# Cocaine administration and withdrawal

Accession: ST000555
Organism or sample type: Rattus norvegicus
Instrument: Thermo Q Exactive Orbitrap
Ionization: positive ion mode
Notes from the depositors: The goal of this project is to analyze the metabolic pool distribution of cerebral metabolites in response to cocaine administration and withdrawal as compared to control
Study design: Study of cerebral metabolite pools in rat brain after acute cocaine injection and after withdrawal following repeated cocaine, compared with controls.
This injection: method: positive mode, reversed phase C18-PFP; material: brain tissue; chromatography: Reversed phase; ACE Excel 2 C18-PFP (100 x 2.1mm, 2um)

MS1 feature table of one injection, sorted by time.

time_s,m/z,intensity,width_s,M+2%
138,361.5,3.7e4,2,-
139,221.2,1.3e5,7,-
140,222.2,6.1e4,4,-
140,556.8,3.1e4,3,-
140,300.4,8.8e4,2,-
140,206.1,8.7e4,2,-
140,663.9,6.0e4,2,-
140,281.3,5.1e4,3,-
140,225.3,4.0e4,4,-
140,282.3,3.2e4,2,-
141,761.2,1.0e5,2,-
141,225.9,9.4e4,2,-
141,194.1,8.5e4,2,-
141,760.2,7.0e4,2,-
141,460.2,4.7e4,3,-
141,306.3,8.8e4,2,-
141,274.0,6.8e4,2,-
141,176.1,5.3e4,2,-
142,159.2,5.1e4,20,-
142,458.2,3.4e4,2,-
142,574.3,9.9e4,2,-
142,397.6,8.7e4,2,-
142,431.1,7.8e4,2,-
142,249.2,7.0e4,8,-
142,888.7,7.0e4,2,-
142,295.2,6.9e4,3,-
142,216.1,6.6e4,11,-
142,297.3,3.3e4,2,-
142,515.1,4.4e4,3,-
142,699.4,3.8e4,2,-
142,287.2,3.2e4,5,-
143,469.2,5.1e4,2,-
143,430.3,4.3e4,2,-
143,492.4,4.1e4,2,-
143,451.7,9.5e4,3,-
143,441.4,6.1e4,2,-
143,241.2,5.1e4,5,-
144,440.8,1.1e5,2,-
144,96.1,1.1e5,6,-
144,199.1,8.8e4,12,-
144,144.3,5.9e4,4,-
144,87.2,5.7e4,17,-
144,654.1,4.5e4,2,-
144,231.1,4.4e4,3,-
144,292.3,4.8e4,3,-
144,697.4,3.4e4,3,-
144,248.2,4.3e4,2,-
144,267.1,3.3e4,4,-
145,814.2,3.9e4,3,-
145,89.3,3.5e4,11,-
145,382.6,9.5e4,1,-
145,688.5,7.5e4,2,-
145,604.3,5.4e4,2,-
145,990.3,4.1e4,3,-
145,573.0,3.9e4,4,-
145,718.0,3.5e4,2,-
145,453.5,3.2e4,2,-
145,526.8,9.0e4,4,-
145,395.5,6.7e4,5,-
145,95.6,6.0e4,14,-
145,704.0,5.3e4,4,-
145,686.1,4.4e4,3,-
146,625.9,1.4e5,2,-
146,206.1,1.4e5,2,-
146,425.7,5.6e4,2,-
146,430.5,1.3e5,2,-
146,626.6,8.9e4,2,-
146,413.1,8.3e4,2,-
146,527.4,7.8e4,2,-
146,262.2,7.4e4,3,-
146,259.1,3.5e4,4,-
146,462.6,3.4e4,4,-
146,645.2,3.2e4,2,-
147,237.1,1.1e5,2,-
147,457.2,1.0e5,2,-
147,375.1,6.1e4,2,-
147,976.0,5.9e4,3,-
147,547.7,5.8e4,2,-
147,224.2,5.5e4,2,-
147,463.1,4.9e4,4,-
147,697.6,4.9e4,2,-
147,283.2,4.5e4,2,-
147,305.2,3.5e4,4,-
147,813.6,8.2e4,3,-
147,693.8,8.1e4,2,-
147,160.2,7.5e4,2,-
147,177.1,3.6e4,7,-
147,314.2,8.5e4,2,-
147,207.2,8.2e4,5,-
147,843.4,4.8e4,2,-
147,518.6,4.7e4,2,-
148,477.2,1.3e5,2,-
148,795.8,8.8e4,2,-
148,500.9,5.4e4,2,-
148,652.0,4.5e4,4,-
148,564.8,4.2e4,2,-
148,488.6,4.2e4,3,-
148,643.0,9.9e4,2,-
148,795.0,9.1e4,2,-
148,354.1,8.3e4,2,-
148,436.7,4.8e4,5,-
148,709.8,3.3e4,2,-
149,482.4,8.3e4,3,-
149,218.1,5.5e4,2,-
149,571.4,1.2e5,2,-
149,360.3,6.6e4,2,-
149,494.9,5.4e4,2,-
149,659.5,9.7e4,2,-
149,649.6,8.3e4,2,-
149,307.2,6.6e4,2,-
149,761.4,5.8e4,2,-
149,819.8,3.5e4,4,-
149,312.2,3.3e4,2,-
150,458.2,5.0e4,6,-
150,491.0,3.2e4,4,-
150,329.4,3.9e4,2,-
151,487.2,7.4e4,3,-
151,666.4,6.7e4,3,-
151,650.7,3.7e4,6,-
151,645.2,3.5e4,2,-
151,431.1,3.3e4,3,-
151,500.1,3.2e4,8,-
151,402.6,8.5e4,3,-
151,542.0,6.6e4,3,-
151,179.2,5.1e4,2,-
151,983.5,4.3e4,5,-
151,105.1,3.7e4,28,-
151,161.1,3.2e4,20,-
151,746.9,3.1e4,6,-
151,537.5,6.1e4,4,-
151,729.9,4.2e4,3,-
152,704.4,1.1e5,4,-
152,729.0,4.5e4,2,-
152,295.3,4.5e4,2,-
152,89.3,3.1e4,4,-
152,336.4,1.4e5,3,-
152,300.1,6.7e4,4,-
152,797.5,4.9e4,3,-
152,284.2,4.4e4,3,-
152,438.0,3.8e4,3,-
152,365.1,3.8e4,2,-
152,640.7,3.2e4,3,-
152,285.2,3.2e4,3,-
153,598.6,1.5e5,1,-
153,358.1,1.4e5,2,-
153,335.4,1.0e5,2,-
153,361.2,9.5e4,2,-
153,414.1,8.4e4,3,-
153,258.0,7.6e4,2,-
153,192.2,7.1e4,2,-
153,593.0,5.7e4,3,-
153,557.9,5.4e4,4,-
153,557.0,5.4e4,3,-
153,448.9,5.4e4,2,-
153,254.2,5.3e4,2,-
153,357.0,5.3e4,2,-
153,299.3,5.2e4,2,-
153,447.1,5.2e4,3,-
153,433.1,5.0e4,2,-
153,362.3,5.0e4,2,-
153,558.7,4.9e4,4,-
153,152.2,4.8e4,4,-
153,349.3,4.3e4,2,-
153,689.2,4.0e4,4,-
153,280.3,3.7e4,3,-
153,736.6,3.6e4,3,-
153,647.6,3.3e4,4,-
153,660.4,3.3e4,6,-
153,365.7,3.2e4,2,-
153,303.1,3.2e4,4,-
153,151.2,1.4e5,6,-
153,574.8,1.3e5,2,-
153,572.9,1.2e5,2,-
153,648.5,1.0e5,2,-
153,578.1,8.2e4,3,-
153,376.0,8.1e4,2,-
153,442.4,5.6e4,4,-
153,728.5,4.6e4,4,-
153,334.2,4.5e4,3,-
153,655.0,4.3e4,4,-
153,541.5,4.2e4,3,-
153,441.1,4.0e4,2,-
153,610.1,4.0e4,4,-
153,403.1,3.8e4,3,-
153,539.2,3.8e4,4,-
153,593.6,3.7e4,4,-
153,644.0,3.5e4,4,-
153,286.1,3.4e4,3,-
153,448.2,3.3e4,9,-
153,533.3,3.3e4,2,-
153,277.1,3.2e4,3,-
153,389.2,3.2e4,3,-
153,274.0,1.2e5,2,-
153,577.0,1.1e5,2,-
153,390.2,8.2e4,3,-
153,657.8,8.0e4,2,-
153,552.6,7.9e4,3,-
153,560.9,6.8e4,2,-
153,385.2,6.0e4,4,-
153,516.9,5.8e4,3,-
153,407.2,5.2e4,2,-
153,384.2,5.1e4,3,-
153,611.9,5.0e4,2,-
153,761.5,4.8e4,3,-
153,582.2,4.7e4,4,-
153,722.0,4.6e4,3,-
153,245.2,4.5e4,3,-
153,350.5,4.4e4,3,-
153,585.8,4.2e4,2,-
153,562.0,4.1e4,2,-
153,544.0,3.9e4,3,-
153,708.9,3.8e4,4,-
153,639.1,3.8e4,3,-
153,671.4,3.7e4,2,-
153,406.2,3.6e4,3,-
153,565.1,3.6e4,2,-
153,273.1,3.6e4,3,-
153,643.0,3.3e4,8,-
153,841.2,3.3e4,3,-
154,207.1,1.5e5,3,-
154,110.2,1.5e5,2,-
154,536.2,1.4e5,4,-
154,315.7,1.0e5,2,-
154,591.0,9.5e4,2,-
154,588.8,7.9e4,2,-
154,774.4,7.4e4,2,-
154,501.7,6.9e4,2,-
154,775.4,6.0e4,2,-
154,601.9,6.0e4,2,-
154,694.2,5.3e4,3,-
154,301.4,4.9e4,6,-
154,600.8,4.8e4,2,-
154,622.9,4.7e4,3,-
154,637.5,4.0e4,2,-
154,559.9,3.6e4,3,-
154,661.7,3.5e4,2,-
154,610.8,3.4e4,4,-
154,287.1,3.3e4,5,-
154,623.9,3.2e4,5,-
154,724.0,1.5e5,2,-
154,444.8,1.4e5,2,-
154,596.0,1.2e5,2,-
154,803.2,1.2e5,2,-
154,606.1,1.0e5,3,-
154,606.9,8.2e4,1,-
154,316.1,7.4e4,3,-
154,483.2,6.4e4,2,-
154,302.1,6.1e4,2,-
154,385.9,5.6e4,3,-
154,443.4,4.9e4,4,-
154,818.2,4.2e4,2,-
154,614.8,4.0e4,3,-
154,618.3,3.5e4,4,-
154,851.1,3.5e4,3,-
155,457.5,1.0e5,2,-
155,667.6,6.3e4,3,-
155,604.6,5.4e4,3,-
155,634.3,4.3e4,4,-
155,549.7,4.2e4,3,-
155,444.1,3.7e4,6,-
155,795.9,3.3e4,3,-
155,545.5,1.4e5,2,18
155,217.1,1.1e5,2,-
155,454.0,6.2e4,2,-
155,778.8,4.1e4,4,-
155,665.9,3.5e4,7,-
155,670.0,3.5e4,6,-
155,341.4,6.3e4,2,-
155,162.1,5.5e4,8,-
155,218.2,4.3e4,4,-
155,770.1,4.2e4,5,-
155,213.2,3.9e4,3,-
155,318.2,3.8e4,3,-
155,291.2,3.3e4,2,-
155,530.0,3.2e4,4,-
155,707.7,3.2e4,3,-
155,701.6,3.2e4,5,-
156,195.2,1.1e5,5,-
156,584.1,5.0e4,3,-
156,492.9,4.9e4,2,-
156,305.3,4.9e4,3,-
156,538.2,3.8e4,7,-
156,481.0,1.3e5,2,-
156,531.7,9.0e4,3,-
156,711.6,8.7e4,1,-
156,399.2,7.6e4,3,-
156,523.9,7.3e4,7,-
156,908.6,6.5e4,4,-
156,720.7,5.5e4,2,-
156,432.3,5.4e4,2,-
156,556.1,4.9e4,8,-
156,403.8,4.0e4,4,-
156,501.1,3.9e4,4,-
156,393.2,3.5e4,4,-
156,803.8,3.2e4,4,-
157,629.4,5.8e4,2,-
157,709.5,4.9e4,4,-
157,648.0,4.4e4,4,-
157,158.2,4.0e4,2,-
157,715.6,3.9e4,2,-
157,515.7,3.3e4,3,-
157,556.5,3.3e4,4,-
157,486.0,5.2e4,3,-
157,714.5,3.4e4,2,-
157,755.3,1.2e5,3,-
157,413.9,7.4e4,2,-
157,415.0,7.0e4,3,-
157,502.2,4.5e4,2,-
157,604.1,4.1e4,2,-
157,809.0,3.8e4,4,-
158,453.8,1.4e5,2,-
158,712.0,9.6e4,3,-
158,802.9,6.0e4,2,-
158,424.3,6.0e4,3,-
158,607.3,3.9e4,4,-
158,464.4,3.9e4,2,-
158,510.2,3.8e4,2,-
158,663.5,3.7e4,3,-
158,755.9,9.7e4,3,-
158,95.6,6.3e4,6,-
158,311.3,5.6e4,2,-
158,715.1,4.1e4,3,-
158,378.4,3.9e4,3,-
158,558.4,3.7e4,3,-
158,312.3,3.4e4,2,-
158,349.3,3.4e4,2,-
159,295.1,1.5e5,2,-
159,900.0,1.1e5,2,-
159,720.3,1.1e5,2,-
159,514.8,8.2e4,2,-
159,484.4,7.2e4,2,-
159,775.9,6.0e4,2,-
159,417.9,5.4e4,2,-
159,374.1,4.8e4,3,-
159,327.2,4.7e4,2,-
159,467.2,4.4e4,3,-
159,582.2,4.2e4,4,-
159,602.4,4.2e4,4,-
159,684.8,4.0e4,4,-
159,553.1,3.9e4,2,-
159,593.2,3.5e4,3,-
159,636.6,3.4e4,4,-
159,611.9,3.1e4,3,-
159,600.3,7.0e4,3,-
159,520.3,6.5e4,2,-
159,623.5,6.0e4,2,-
159,488.3,5.1e4,3,-
159,468.4,5.1e4,2,-
159,467.5,4.1e4,3,-
159,626.3,3.9e4,2,-
159,692.8,3.9e4,3,-
159,691.7,3.8e4,3,-
159,489.2,3.7e4,2,-
159,428.6,3.6e4,2,-
159,195.9,1.1e5,8,-
159,966.3,7.2e4,3,-
159,601.0,6.9e4,5,-
159,622.9,6.5e4,2,-
159,209.1,5.9e4,5,-
159,224.2,5.4e4,3,-
159,690.7,4.7e4,3,-
159,511.2,4.5e4,7,-
159,642.0,4.1e4,2,-
159,836.0,3.9e4,4,-
159,696.0,3.2e4,2,-
160,526.6,9.3e4,2,-
160,671.1,8.9e4,2,-
160,627.5,8.8e4,4,-
160,375.2,5.1e4,3,-
160,144.3,3.4e4,26,-
160,784.6,1.1e5,2,-
160,502.5,7.5e4,3,-
160,530.5,5.7e4,3,-
160,351.3,3.3e4,3,-
160,700.6,3.3e4,3,-
160,251.1,1.4e5,2,-
160,765.4,1.1e5,2,-
160,834.7,7.2e4,5,-
160,836.8,3.7e4,3,-
160,903.5,3.7e4,2,-
160,758.1,3.5e4,3,-
160,523.3,3.2e4,2,-
161,538.2,5.1e4,2,-
161,403.2,4.8e4,2,-
161,625.9,3.8e4,4,-
161,657.0,8.1e4,2,-
161,709.1,6.6e4,2,-
161,262.1,4.5e4,3,-
161,716.7,3.5e4,2,-
162,279.2,5.1e4,8,-
162,232.2,4.7e4,4,-
162,333.2,4.1e4,3,-
162,565.3,4.0e4,3,-
162,357.3,3.9e4,2,-
162,391.2,3.8e4,5,-
162,450.0,3.4e4,3,-
162,460.9,3.2e4,3,-
162,722.5,8.9e4,1,-
162,904.6,5.8e4,3,-
162,446.0,4.7e4,1,-
